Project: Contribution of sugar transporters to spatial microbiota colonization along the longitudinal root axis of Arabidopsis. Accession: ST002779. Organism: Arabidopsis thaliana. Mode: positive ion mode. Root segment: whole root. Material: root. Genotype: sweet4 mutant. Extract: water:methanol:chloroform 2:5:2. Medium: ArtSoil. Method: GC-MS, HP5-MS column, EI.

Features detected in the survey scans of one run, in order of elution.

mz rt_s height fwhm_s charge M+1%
142.1 728 1.0e4 2 - -
70.0 728 3.7e3 2 - -
115.0 731 6.4e3 2 - -
101.0 731 4.5e3 3 - -
203.1 731 3.6e3 2 - -
86.0 731 2.8e3 2 - -
172.0 731 2.6e3 2 - -
102.0 731 2.6e3 3 - -
135.0 731 2.5e3 3 - -
220.0 731 2.4e3 2 - -
216.0 731 2.4e3 2 - -
155.1 731 2.3e3 3 - -
144.0 731 2.2e3 2 - -
100.0 731 1.8e4 2 - -
363.2 731 1.6e4 2 1 33
204.1 731 1.5e4 2 1 24
133.0 731 1.4e4 2 - -
258.1 731 1.2e4 2 1 26
140.0 731 7.6e3 2 - -
320.1 731 6.5e3 2 1 34
245.2 731 6.4e3 2 - -
274.1 731 6.2e3 2 1 32
221.0 731 6.0e3 2 1 24
72.1 731 6.0e3 3 - -
219.1 731 5.6e3 2 - -
114.0 731 5.3e3 2 - -
132.0 731 5.3e3 2 - -
174.1 731 4.9e3 2 - -
113.0 731 4.5e3 2 - -
202.1 731 4.1e3 2 - -
85.1 731 3.9e3 2 - -
150.0 731 3.6e3 2 - -
214.0 731 3.2e3 2 - -
244.1 731 2.8e3 2 - -
116.0 731 2.5e3 3 - -
112.0 731 2.2e3 2 - -
189.0 731 2.1e3 2 - -
98.0 731 2.0e3 2 - -
175.0 731 1.9e3 3 - -
159.0 731 2.7e3 2 - -
190.1 731 2.3e3 2 - -
83.1 731 2.2e3 3 - -
99.0 731 2.2e3 2 - -
188.0 731 2.0e3 4 - -
217.1 731 9.3e3 2 - -
146.1 732 3.6e3 1 - -
267.0 733 9.8e3 2 1 25
223.1 733 7.4e3 2 1 25
193.0 733 4.9e3 2 1 21
282.1 733 2.8e3 2 1 32
262.2 734 1.2e4 2 1 27
192.1 736 9.6e3 2 - -
122.0 736 3.0e3 2 - -
218.1 737 1.4e4 2 1 24
110.1 737 9.4e3 2 1 15
83.1 737 7.0e3 2 - -
108.0 737 5.7e3 2 - -
82.0 737 5.5e3 2 - -
67.0 737 3.8e3 2 - -
100.0 737 3.4e3 3 - -
62.0 737 3.0e3 2 - -
63.0 737 2.0e3 3 - -
138.1 737 1.1e4 2 - -
185.1 737 9.8e3 2 1 15
97.0 737 5.1e3 2 - -
80.0 737 4.4e3 2 - -
81.0 737 4.2e3 2 - -
94.0 737 4.0e3 2 - -
136.1 737 3.9e3 2 - -
170.1 737 3.6e3 2 - -
95.1 737 3.4e3 2 - -
93.0 737 3.0e3 2 - -
109.1 737 2.7e3 2 - -
68.0 737 2.0e3 2 - -
231.1 738 5.5e3 2 - -
216.0 740 3.6e3 2 - -
303.1 740 2.0e3 2 1 35
188.1 740 7.8e3 2 - -
189.0 740 2.1e3 2 - -
218.0 740 2.7e3 2 - -
217.1 741 4.9e3 3 - -
333.1 741 3.0e3 2 1 33
204.1 741 6.2e3 2 1 23
197.1 741 3.8e3 2 - -
89.0 741 2.6e3 2 - -
86.0 741 2.6e3 2 - -
286.1 741 2.4e3 2 - -
285.0 742 2.4e3 2 - -
377.1 742 5.8e3 2 - -
397.2 742 6.9e3 2 1 30
145.0 743 2.1e3 2 - -
117.0 743 9.5e3 2 - -
129.0 743 4.8e3 3 - -
257.2 743 9.1e3 2 1 25
132.0 743 4.5e3 3 - -
283.0 744 2.5e3 3 1 28
211.0 745 4.1e3 2 - -
214.2 746 4.4e3 2 1 24
189.1 748 4.0e3 2 - -
403.1 748 3.2e3 2 1 37
341.0 748 2.6e3 2 - -
327.0 748 3.3e3 3 - -
326.1 748 5.9e3 2 - -
271.1 749 5.1e3 1 1 19
402.0 750 2.5e3 2 - -
205.0 750 2.4e3 3 - -
415.0 750 2.1e3 3 - -
221.1 750 8.2e3 4 1 26
281.0 750 7.1e3 2 1 28
401.0 750 5.5e3 2 - -
266.9 750 2.2e3 2 - -
245.1 750 9.1e3 2 1 25
231.1 750 3.6e3 2 - -
157.0 750 2.1e3 2 - -
217.1 753 5.3e3 3 - -
204.0 753 2.8e3 2 - -
243.1 753 3.7e3 2 - -
307.2 758 6.0e3 2 1 35
245.1 759 5.6e3 4 - -
114.1 760 4.1e3 2 - -
244.0 760 3.0e3 2 - -
335.1 760 2.5e3 2 - -
74.1 760 1.4e4 2 - -
100.1 760 1.4e4 2 - -
133.0 760 1.2e4 2 - -
258.1 760 1.1e4 2 - -
159.1 760 1.0e4 2 - -
189.0 760 8.6e3 2 - -
215.1 760 6.7e3 2 - -
348.2 760 5.7e3 2 1 35
204.0 760 4.9e3 2 - -
216.1 760 4.6e3 2 - -
305.1 760 4.2e3 2 - -
203.1 760 4.2e3 2 - -
172.0 760 3.9e3 2 - -
259.1 760 3.8e3 2 - -
246.1 760 3.7e3 2 - -
191.0 760 3.0e3 3 - -
316.1 760 2.8e3 2 - -
160.0 760 2.2e3 3 - -
363.1 760 2.1e3 2 1 34
242.1 760 2.0e3 2 - -
98.0 760 2.0e3 2 - -
119.0 760 1.9e3 3 - -
217.1 760 1.3e4 5 - -
202.0 760 1.3e4 2 - -
115.1 760 7.5e3 2 - -
213.1 760 6.8e3 2 - -
190.1 760 6.4e3 2 - -
333.1 760 5.9e3 2 1 34
243.1 760 5.9e3 2 - -
118.0 760 5.9e3 2 - -
128.0 760 4.2e3 2 - -
129.0 760 3.6e3 4 - -
408.2 760 3.3e3 2 - -
144.0 760 3.3e3 2 - -
101.0 760 3.2e3 2 - -
102.0 760 3.0e3 2 - -
205.0 760 2.6e3 4 - -
174.0 760 2.4e3 2 - -
214.1 760 2.3e3 2 - -
169.0 760 2.2e3 2 - -
84.0 760 2.1e3 3 - -
221.0 761 3.3e3 4 1 25
336.1 761 2.7e3 2 1 34
104.0 761 2.0e3 5 - -
103.0 761 1.2e4 3 - -
271.1 761 8.1e3 1 1 25
307.1 761 6.4e3 2 1 27
451.1 761 4.1e3 2 1 25
146.1 764 2.0e3 1 - -
197.1 764 3.1e3 2 - -
155.0 764 2.2e3 2 - -
174.1 765 5.6e3 2 - -
231.1 767 2.1e3 2 - -
197.1 767 3.7e3 2 1 19
212.1 767 2.0e3 2 - -
307.1 769 1.3e4 2 1 32
205.0 769 3.9e3 2 - -
191.0 769 2.9e3 3 - -
189.0 769 5.7e3 2 - -
233.0 769 2.1e3 2 - -
277.1 770 2.8e3 2 - -
169.0 770 2.0e3 2 - -
416.1 770 2.7e3 1 1 45
187.0 770 2.5e3 2 - -
204.1 770 4.0e3 3 - -
116.0 771 5.9e3 2 - -
186.0 771 2.1e3 2 - -
61.0 771 2.1e3 3 - -
113.0 771 2.1e3 2 - -
84.0 772 9.1e3 2 - -
157.1 772 9.0e3 2 - -
83.1 772 8.2e3 2 - -
158.0 772 7.8e3 2 1 18
90.1 772 7.8e3 2 - -
229.1 772 6.6e3 2 - -
172.1 772 3.0e3 2 - -
139.0 772 2.9e3 2 - -
140.0 772 2.5e3 2 - -
142.0 772 2.0e3 2 - -
275.1 772 4.0e3 2 1 32
230.1 772 3.5e3 2 - -
115.0 772 3.4e3 2 - -
146.0 772 2.8e3 2 - -
257.0 772 2.5e3 2 - -
160.0 772 2.4e3 2 - -
185.0 772 2.0e3 2 - -
243.1 772 4.6e3 2 - -
258.1 772 2.4e3 2 - -
220.1 772 3.3e3 2 - -
166.0 774 5.1e3 2 - -
224.0 774 3.1e3 2 1 26
255.1 774 2.4e3 2 - -
199.1 774 1.2e4 2 1 17
181.0 774 3.4e3 2 - -
128.0 774 4.8e3 3 - -
279.1 774 3.0e3 2 1 21
85.0 775 3.0e3 3 - -
145.1 775 4.0e3 2 - -
146.1 775 3.4e3 1 - -
261.1 775 3.2e3 2 1 29
205.1 775 2.4e3 2 - -
129.0 775 1.4e4 2 - -
221.1 775 8.0e3 2 1 24
306.1 775 5.5e3 1 - -
165.0 775 3.8e3 2 - -
203.1 775 2.9e3 2 - -
273.0 775 2.0e3 2 - -
275.1 775 6.9e3 2 1 29
288.1 775 4.5e3 1 1 28
307.1 775 2.1e3 2 - -
245.0 775 1.9e3 2 - -
171.0 776 2.2e3 3 - -
200.1 777 1.9e3 2 - -
231.1 777 4.7e3 2 - -
95.0 777 2.2e3 3 - -
179.1 777 3.2e3 2 - -
233.1 777 2.0e3 2 - -
123.1 778 4.5e3 2 - -
137.1 778 3.7e3 2 - -
180.1 778 3.1e3 2 - -
111.0 778 2.7e3 2 - -
82.0 778 2.6e3 3 - -
66.9 778 2.2e3 3 - -
189.0 778 6.9e3 2 - -
99.1 778 5.0e3 2 - -
83.1 778 4.5e3 2 - -
98.1 778 3.5e3 2 - -
161.0 778 3.0e3 2 - -
81.1 778 2.7e3 2 - -
278.1 778 2.4e3 2 - -
109.0 778 2.3e3 3 - -
102.0 778 2.2e3 3 - -
160.0 778 1.1e4 2 - -
321.1 778 5.8e3 2 1 31
84.1 778 5.7e3 2 - -
96.1 778 2.7e3 3 - -
305.0 778 2.6e3 2 - -
138.1 778 2.2e3 2 - -
151.1 778 2.1e3 2 - -
190.0 778 2.0e3 2 - -
305.1 778 2.2e3 2 - -
204.1 779 3.7e3 3 - -
230.0 779 2.4e3 2 - -
245.1 779 4.3e3 2 - -
232.1 779 3.0e3 3 - -
255.0 779 5.2e3 2 - -
257.0 779 2.2e3 2 - -
345.1 779 6.7e3 2 1 30
309.1 779 2.3e3 2 1 23
307.1 780 3.5e3 2 1 29
319.1 780 3.3e3 3 - -
113.1 781 1.7e4 2 - -
114.1 781 1.2e4 2 - -
72.1 781 6.1e3 4 - -
84.1 781 4.5e3 2 - -
98.0 781 4.0e3 2 - -
70.0 781 3.5e3 5 - -
138.9 781 3.2e3 2 - -
224.0 781 3.1e3 2 1 17
86.0 781 6.8e3 2 - -
267.1 781 4.0e3 2 1 24
236.0 781 2.4e3 2 - -
252.0 781 2.3e3 2 - -
112.0 781 1.9e3 2 - -
272.1 782 6.2e3 2 - -
101.0 782 6.3e3 2 - -
244.1 782 3.1e3 2 - -
273.1 782 2.9e3 2 1 31
159.0 782 1.9e3 2 - -
103.0 782 1.3e4 2 1 15
133.0 782 1.2e4 2 - -
117.0 782 8.0e3 2 - -
143.0 782 8.0e3 2 - -
161.0 782 6.4e3 2 1 17
142.0 782 4.7e3 2 - -
155.0 782 4.5e3 2 - -
171.1 782 4.4e3 2 - -
317.1 782 3.8e3 1 1 32
245.0 782 3.1e3 2 - -
203.0 782 2.8e3 1 - -
145.0 782 2.4e3 2 - -
231.1 782 2.4e3 2 - -
169.1 782 2.3e3 1 - -
261.0 782 2.3e3 2 - -
183.0 782 2.2e3 1 - -
177.0 782 2.1e3 2 - -
119.0 782 2.0e3 2 - -
99.1 782 1.9e3 2 - -
243.1 782 9.6e3 2 - -
116.0 782 4.3e3 2 - -
81.0 782 3.6e3 2 - -
332.1 782 2.6e3 1 - -
260.1 783 5.7e3 2 - -
242.2 784 7.3e3 2 - -
295.1 784 5.7e3 2 1 33
281.0 784 4.3e3 2 1 27
340.9 784 2.0e3 2 1 38
221.0 785 1.2e4 2 1 26
207.0 785 5.8e3 2 - -
369.1 785 2.3e3 2 1 40
319.1 785 2.8e3 2 1 26
191.0 785 4.6e3 2 - -
217.1 786 6.5e3 2 - -
156.0 786 3.6e3 3 - -
157.0 786 3.1e3 2 - -
173.0 786 2.6e3 2 - -
197.1 788 6.1e3 3 1 19
212.1 788 3.6e3 2 - -
146.1 789 2.2e3 3 - -
416.2 791 4.3e3 2 1 34
430.2 792 2.2e3 2 - -
299.0 794 3.6e3 2 1 31
202.0 795 2.5e3 2 - -
126.0 795 1.0e4 2 - -
216.1 795 1.0e4 2 - -
132.0 795 5.0e3 2 - -
345.1 795 3.9e3 2 - -
304.1 795 3.6e3 2 - -
395.2 795 3.0e3 2 1 35
231.1 795 2.7e3 2 - -
419.2 795 2.4e3 2 1 43
346.1 795 1.9e3 2 - -
131.0 795 1.8e4 3 - -
157.0 795 1.5e4 2 - -
318.2 795 9.8e3 2 - -
221.1 795 8.0e3 2 1 27
188.1 795 7.5e3 2 - -
278.1 795 6.8e3 2 - -
306.1 795 6.7e3 2 - -
291.1 795 6.2e3 2 - -
230.1 795 5.6e3 2 - -
344.1 795 5.3e3 2 - -
158.0 795 4.1e3 2 - -
139.0 795 3.8e3 2 - -
211.1 795 3.7e3 2 - -
329.1 795 3.7e3 1 - -
150.0 795 2.8e3 2 - -
200.0 795 2.8e3 3 - -
301.1 795 2.7e3 2 - -
170.0 795 2.5e3 3 - -
255.1 795 2.1e3 2 - -
215.1 795 2.1e3 2 - -
72.1 796 6.6e3 3 - -
422.2 796 6.2e3 2 1 41
175.1 796 5.5e3 3 - -
115.0 796 5.3e3 3 - -
113.0 796 5.0e3 3 - -
305.1 796 4.4e3 2 - -
279.1 796 4.0e3 2 1 28
119.0 796 4.0e3 2 - -
161.0 796 3.7e3 3 - -
163.0 796 3.3e3 2 1 21
140.0 796 3.2e3 2 - -
135.0 796 3.1e3 3 - -
177.0 796 3.0e3 2 - -
64.0 796 2.7e3 3 - -
214.0 796 2.1e3 3 - -
173.0 796 2.0e3 3 - -
83.0 796 2.0e3 2 - -
143.0 796 5.8e3 2 - -
114.0 796 4.4e3 2 - -
145.1 796 4.2e3 2 - -
87.0 796 4.1e3 2 - -
159.0 796 3.7e3 2 - -
99.0 796 3.4e3 3 - -
90.0 796 3.1e3 3 - -
170.1 796 2.6e3 3 - -
61.0 796 2.4e3 3 - -
292.1 796 2.2e3 2 - -
154.1 796 1.3e4 2 - -
116.0 796 1.2e4 2 - -
89.0 796 1.2e4 2 - -
76.0 796 1.1e4 3 - -
100.0 796 1.0e4 3 - -
118.0 796 8.9e3 3 - -
91.0 796 7.0e3 2 - -
93.1 796 6.1e3 2 - -
153.0 796 6.1e3 2 - -
